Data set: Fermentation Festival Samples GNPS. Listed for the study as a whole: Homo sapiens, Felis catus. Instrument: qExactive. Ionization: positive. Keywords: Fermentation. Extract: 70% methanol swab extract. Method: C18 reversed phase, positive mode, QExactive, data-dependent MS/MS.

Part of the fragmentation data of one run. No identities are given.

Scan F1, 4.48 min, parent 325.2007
mz;INTENSITY
193.1222;1000
125.0962;539
325.1982;521
179.1068;490
109.1012;423
191.1060;406
289.1793;393
163.1114;358
121.1015;340
151.1115;329
151.0754;317
119.0855;308
261.1843;290
107.0858;288
307.1903;252
123.1168;249
209.1174;245
149.0960;242
155.1063;234
145.1012;220
123.0804;219
135.0803;215
153.0907;213
189.1114;213
135.1168;197
105.0704;196
133.1013;191
267.1189;188
265.1782;182
137.0957;178
279.1948;175
271.1683;165
109.0649;162
131.0858;155
147.1165;98
165.0908;96

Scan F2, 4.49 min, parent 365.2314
mz;INTENSITY
365.2301;1000
151.1116;233
137.0961;180
207.1377;175
245.1893;174
347.2202;173
179.1062;171
123.0806;165
109.1013;148
175.1118;146
291.1943;144
149.0588;135
145.1009;131
147.1168;130
119.0858;125
107.0856;124
131.0856;123
193.1217;117
163.1108;115
321.1093;112
165.0908;105
105.0702;104
107.0491;65
121.1008;64
135.0806;61
109.0651;61
273.1845;54
149.0964;54
135.1167;49
193.0844;46
105.0339;44
125.0960;43
329.2098;42
180.9907;41
189.1274;40
177.0909;40

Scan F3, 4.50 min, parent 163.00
mz;INTENSITY
139.9820;1000
105.0337;309
116.9663;251
145.0647;13
107.0858;10

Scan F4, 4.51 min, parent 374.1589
mz;INTENSITY
147.0439;1000
149.0596;723
191.0700;323
105.0337;85

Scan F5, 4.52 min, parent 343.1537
mz;INTENSITY
149.0596;1000
209.0594;446
177.0544;360
133.0284;308
105.0338;257
267.1017;129
149.0234;86
111.0806;68
125.0961;63
227.0698;60
175.0966;58
113.0963;55
157.0855;50
143.0703;49
109.1015;47
163.0752;45
137.0962;37
343.1526;37
107.0860;21
139.0751;21
121.0650;21
135.0806;20
125.0599;20
121.1012;19
139.1115;19
145.1009;19
119.0853;18
181.0492;16
105.0700;15
189.1108;15
159.1168;15
149.0963;15
153.0909;13
325.2510;12
109.0649;11
116.8405;11

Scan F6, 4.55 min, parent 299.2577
mz;INTENSITY
109.1014;1000
245.2260;941
111.1170;938
133.1010;799
125.0960;760
161.1323;715
147.1167;652
123.1168;633
135.1167;624
149.1323;602
107.0858;590
175.1481;590
263.2367;563
121.1013;557
163.1478;541
119.0856;525
189.1635;452
151.1116;389
235.1687;377
165.1272;377
137.0959;375
105.0701;359
193.1586;291
141.1269;284
189.1118;279
179.1434;277
137.1321;232
125.1327;222
165.1637;209
207.1740;205
111.0806;202
123.0802;199
155.1073;195
139.1114;177
153.1272;166
179.1792;157

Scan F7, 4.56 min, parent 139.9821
mz;INTENSITY
116.9662;1000
139.9819;680
111.9685;23

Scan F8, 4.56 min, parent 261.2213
mz;INTENSITY
261.2208;1000
243.2103;620
149.0960;435
121.1014;263
161.1322;232
149.0231;192
135.1166;177
147.1170;170
133.1011;156
173.1327;136
109.1014;129
145.1009;117
163.1116;117
159.1161;112
131.0855;99
177.1274;88
119.0855;87
175.1485;87
137.0959;85
149.1320;85
107.0860;84
187.1482;83
105.0701;78
163.1476;72
201.1637;66
123.1170;62
233.2261;62
191.1428;61
243.1371;54
151.1116;47
177.1635;28
179.1423;27
137.1326;24
215.1792;22
135.0805;22
117.0700;22

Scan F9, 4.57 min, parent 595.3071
mz;INTENSITY
595.3068;1000
209.0782;307
409.2180;262
407.2016;251
435.1966;115
183.0988;40
351.2142;40
125.0962;39
227.1275;38
351.1766;36
211.0938;28
249.1093;26
189.1118;15
123.0804;11
577.3340;10
387.2360;8
293.1717;8
275.2695;8
178.9548;7
107.0861;7
135.0811;6
186.0890;6
383.1822;6

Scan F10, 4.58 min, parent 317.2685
mz;INTENSITY
245.2261;1000
111.1171;716
109.1014;677
147.1167;587
263.2359;550
133.1011;524
161.1325;514
121.1012;482
149.1325;443
123.1170;428
135.1167;406
163.1477;392
175.1479;379
189.1633;371
119.0857;363
107.0859;359
165.1272;326
151.1117;307
137.0959;300
179.1433;257
105.0701;223
153.1270;222
193.1591;208
181.1579;204
281.2657;193
137.1323;176
125.1329;171
179.1790;158
207.1739;154
151.1482;151
167.1427;151
125.0963;147
139.1118;139
165.1639;121
123.0807;115
221.2266;114

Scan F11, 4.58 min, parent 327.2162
mz;INTENSITY
291.1953;1000
125.0962;662
109.1013;628
107.0859;508
193.1223;503
121.1012;494
139.1114;460
263.2001;398
273.1849;389
151.1116;348
137.0959;338
119.0858;328
123.0805;286
165.0908;284
141.0911;281
135.1167;270
163.1116;266
165.1270;260
167.1067;252
135.0803;237
153.0905;236
109.0649;232
111.0806;229
133.1012;226
189.1115;223
149.0960;218
105.0704;202
245.1895;202
207.1385;199
155.1065;132
147.1164;131
123.1169;121
145.1010;117
131.0854;114
137.0597;108
151.0755;104

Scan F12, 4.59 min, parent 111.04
mz;INTENSITY
111.0806;1000
111.0444;473
111.0919;300
109.8845;40

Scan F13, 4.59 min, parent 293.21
mz;INTENSITY
293.2096;1000
151.1117;760
137.0958;701
275.2004;686
163.1116;489
107.0858;475
149.0958;462
223.1324;355
145.1011;314
133.1011;303
119.0858;300
121.1012;292
105.0701;282
177.1271;281
109.1015;278
131.0855;273
135.1168;267
123.0806;260
165.1270;259
125.0962;254
147.1164;248
159.1165;242
257.1893;197
247.2063;179
205.1219;169
109.0650;166
229.1952;151
173.1321;149
217.0746;147
135.0806;146
187.1114;142
121.0647;142
191.1423;126
111.0808;112
123.1169;111
233.1534;111

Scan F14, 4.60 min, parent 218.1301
mz;INTENSITY
194.9435;1000
186.1086;837
177.1033;626
168.0983;211
195.1135;210
144.0618;186
135.0564;118
158.0783;111
156.0744;78
213.0788;76
149.0722;73
205.0743;71
176.9328;68
162.0979;63
185.0486;57
114.0424;51
159.0930;50
107.0253;48

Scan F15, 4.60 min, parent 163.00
mz;INTENSITY
139.9820;1000
105.0338;543
116.9663;268
145.0645;17

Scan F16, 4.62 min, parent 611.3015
mz;INTENSITY
611.3002;1000
423.1970;514
437.2135;294
211.0938;269
197.0781;126
227.1273;111
213.1117;54
189.1124;34
125.0960;30
401.2153;23
367.2076;20
249.1082;18
409.2164;16
175.0956;15
451.2278;15
193.0821;14
225.1085;13
107.0854;7
415.2303;7
593.3236;6
367.1671;6
109.1011;6
439.2258;5
535.3223;5

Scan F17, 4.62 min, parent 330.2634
mz;INTENSITY
109.1014;1000
277.2155;816
155.1064;594
121.1013;495
119.0857;454
173.1171;402
107.0857;390
135.1167;376
125.0962;338
137.0960;317
123.1169;308
133.1013;308
147.1164;284
111.0809;261
161.1325;253
149.1322;219
105.0700;217
139.1115;194
193.1221;189
135.0804;151
175.1482;146
153.1271;143
259.2057;139
123.0806;131
151.1114;129
171.1170;128
295.2261;119
131.0854;119
149.0958;116
231.2110;113
157.1012;111
241.1946;109
266.2195;105
163.1112;103
211.1324;101
179.1432;99

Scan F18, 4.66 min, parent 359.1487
mz;INTENSITY
179.0701;1000
163.0751;890
121.0285;782
105.0338;586
313.1983;62
107.0494;35
109.1016;25
133.1008;12
187.0959;11
107.0858;10
125.0964;10
111.0442;10

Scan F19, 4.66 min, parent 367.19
mz;INTENSITY
180.9894;1000
162.9788;155
152.9945;150
237.0519;42
199.0000;41
134.9840;31
293.2108;16
255.0625;13

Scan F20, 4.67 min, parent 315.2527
mz;INTENSITY
109.1014;1000
279.2310;728
123.1169;605
121.1013;517
135.1167;447
107.0858;431
261.2206;304
137.1324;292
147.1167;272
243.2102;229
125.0960;222
139.1114;220
133.1009;219
149.0596;210
173.1322;204
131.0855;191
149.1327;174
149.0961;161
119.0854;158
173.1172;152
185.1172;146
113.0960;141
159.1158;140
155.1067;136
161.1323;125
151.1481;122
163.1114;117
137.0961;113
105.0701;112
209.1531;110
163.1479;109
145.1009;106
111.0806;105
187.1481;95
153.1273;94
181.1221;93

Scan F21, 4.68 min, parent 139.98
mz;INTENSITY
116.9662;1000
139.9820;651
111.9686;23

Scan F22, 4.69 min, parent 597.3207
mz;INTENSITY
597.3220;1000
409.2181;503
437.2139;208
211.0938;199
227.1274;136
183.0991;82
189.1115;41
249.1094;38
125.0962;37
387.2372;34
353.2264;29
193.0820;17
107.0853;11
153.0903;6
353.1987;5

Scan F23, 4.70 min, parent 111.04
mz;INTENSITY
111.0806;1000
111.0439;435
111.0919;179
111.0555;64

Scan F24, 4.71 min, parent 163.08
mz;INTENSITY
139.9820;1000
105.0338;801
116.9663;256
145.0647;23
107.0858;11
117.0701;11

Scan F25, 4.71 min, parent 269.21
mz;INTENSITY
121.1013;1000
123.1169;511
135.1170;373
107.0859;326
215.1796;286
205.1951;252
195.1007;233
109.1015;225
149.1324;213
167.1064;212
113.0600;210
251.2004;206
233.1892;202
149.0957;156
119.0856;154
131.0855;137
191.1791;121
135.0804;119
133.1012;118
223.2054;117
155.1069;105
137.0961;103
159.1164;94
147.1168;93
125.0960;90
111.0807;87
137.1321;84
209.1895;84
125.0600;80
139.1117;52
165.1272;51
117.0701;45
223.1687;44
153.0907;41
111.0445;40
123.0805;40

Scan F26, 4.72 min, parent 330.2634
mz;INTENSITY
109.1014;1000
277.2158;623
173.1172;479
139.1116;447
121.1013;439
155.1065;424
119.0856;394
107.0857;380
147.1165;356
133.1010;318
125.0963;311
123.1167;283
135.1169;277
193.1220;276
105.0701;275
149.1321;260
137.0959;247
121.0650;216
161.1321;193
165.1273;187
269.2654;169
111.0808;165
151.1118;164
175.1480;153
295.2244;135
123.0803;133
259.2056;124
211.1325;120
135.0805;118
153.1273;116
159.1165;113
131.0855;104
157.1008;101
175.1117;99
231.2101;99
249.2211;92

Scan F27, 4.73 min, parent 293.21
mz;INTENSITY
293.2100;1000
151.1115;785
275.2003;606
149.0961;390
163.1117;354
107.0857;343
135.0800;307
247.2059;303
177.1275;302
109.1013;279
119.0856;263
133.1008;252
105.0700;240
121.1011;240
131.0853;240
223.1326;230
145.1012;225
159.1165;224
165.1270;209
257.1889;195
123.0806;195
109.0651;194
137.0960;179
147.1165;169
179.1424;168
205.1948;166
121.0653;157
135.1170;141
125.0961;140
153.0907;86
187.1121;76
151.0754;76
229.1954;74
111.0809;73
161.0968;70
149.1324;68

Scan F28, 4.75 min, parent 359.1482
mz;INTENSITY
179.0701;1000
163.0751;839
121.0285;819
105.0338;585
107.0494;22
111.0442;11

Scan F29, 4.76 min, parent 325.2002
mz;INTENSITY
109.1014;1000
137.0960;465
125.0961;406
155.1062;341
279.2151;321
119.0856;304
121.1013;292
135.1167;278
107.0857;258
163.1116;218
289.1792;198
145.1011;172
123.0802;160
133.1011;132
307.1908;128
151.1118;125
141.0906;109
105.0339;102
189.1118;96
111.0811;94
153.0908;90
181.1220;89
149.0959;88
123.1169;86
173.1333;84
109.0644;73
191.1063;52
105.0697;52
121.0648;49
173.0965;47
165.0912;45
131.0851;45
151.0750;44
289.2120;43
107.0494;42
209.1158;40

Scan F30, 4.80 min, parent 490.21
mz;INTENSITY
149.0596;1000
105.0337;854
475.1056;796
334.0956;657
371.0794;298
267.0535;139
197.0118;91
476.1088;60
273.0769;55
345.0641;52
389.0900;44
327.0537;36
285.0640;30
215.0226;26
150.0629;26
195.0484;24
229.0749;24
179.0010;22
372.0874;21
353.0689;21
351.1837;18
106.0372;18
369.1944;15
421.1516;12
249.0425;12
397.0941;12

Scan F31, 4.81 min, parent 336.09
mz;INTENSITY
105.0338;1000
149.0596;851
201.0048;193
150.0629;165
106.0371;149
271.0463;105
151.0651;77
197.0117;60
219.0154;54
294.2421;40
182.9944;35
198.0152;31
152.0674;29
267.0531;29
289.0568;28
331.0461;22
107.0390;19
268.0573;19
179.0016;18
215.0218;17
276.2330;13
200.0071;11

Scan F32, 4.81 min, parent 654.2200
mz;INTENSITY
338.1074;1000
339.1100;967
337.1040;538
340.1126;495
149.0594;12

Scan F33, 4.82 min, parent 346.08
mz;INTENSITY
105.0337;1000
149.0596;587
247.0077;296
273.0235;194
291.0338;179
220.9922;133
106.0371;42
261.0232;27
150.0627;24
246.0121;23
116.9663;23
290.0378;21
248.0097;18
272.0279;15
219.9958;13
202.9813;13
274.0251;11
292.0368;11
204.9973;11
317.0490;10

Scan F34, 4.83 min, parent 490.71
mz;INTENSITY
149.0596;1000
105.0338;818
475.1057;807
334.0956;626
371.0797;296
267.0536;120
197.0118;95
476.1093;70
273.0771;60
345.0641;56
389.0905;44
327.0539;38
215.0223;35
179.0014;32
150.0631;31
285.0641;26
353.0690;23
106.0372;22
397.0952;21
372.0837;21
249.0422;15
281.0749;14
229.0751;11

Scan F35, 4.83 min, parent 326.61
mz;INTENSITY
149.0595;1000
105.0337;712
150.0628;108
311.0760;58
303.0705;57
106.0371;54
207.0500;33
225.0604;26
312.0770;25
251.0753;24
285.0597;22
304.0727;22
181.0342;18
199.0446;13

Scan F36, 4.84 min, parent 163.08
mz;INTENSITY
105.0337;1000
139.9819;126
145.0647;67
116.9663;26
117.0701;25
107.0857;23

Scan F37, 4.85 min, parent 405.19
mz;INTENSITY
149.0596;1000
105.0337;350
150.0630;64
337.1040;61
283.0259;25
107.0851;18
151.0644;18
125.0961;17
229.0449;16
370.2332;16
121.1002;14
202.1527;14
201.1476;13
152.1315;11

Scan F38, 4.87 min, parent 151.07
mz;INTENSITY
107.0396;1000
105.0337;724
106.0371;528

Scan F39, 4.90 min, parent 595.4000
mz;INTENSITY
407.2036;1000
437.2112;561
189.1122;326
149.0593;314
227.1279;264
211.0936;240
181.0836;202
475.3766;183
367.4382;182
159.0034;168
151.0747;144
134.8588;143
365.0681;139

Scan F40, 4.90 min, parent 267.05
mz;INTENSITY
197.0119;1000
215.0223;300
179.0011;217
267.0534;131
105.0337;110
214.9869;48
249.1843;42
225.1847;37
123.0805;27
133.1013;25
109.1015;24
149.0595;23
221.1900;22
160.9908;21
209.1166;21
226.9843;20
264.9994;18
153.9920;17
164.9957;16
121.1014;16
119.0857;15
107.0858;15
123.1165;14
125.0954;13
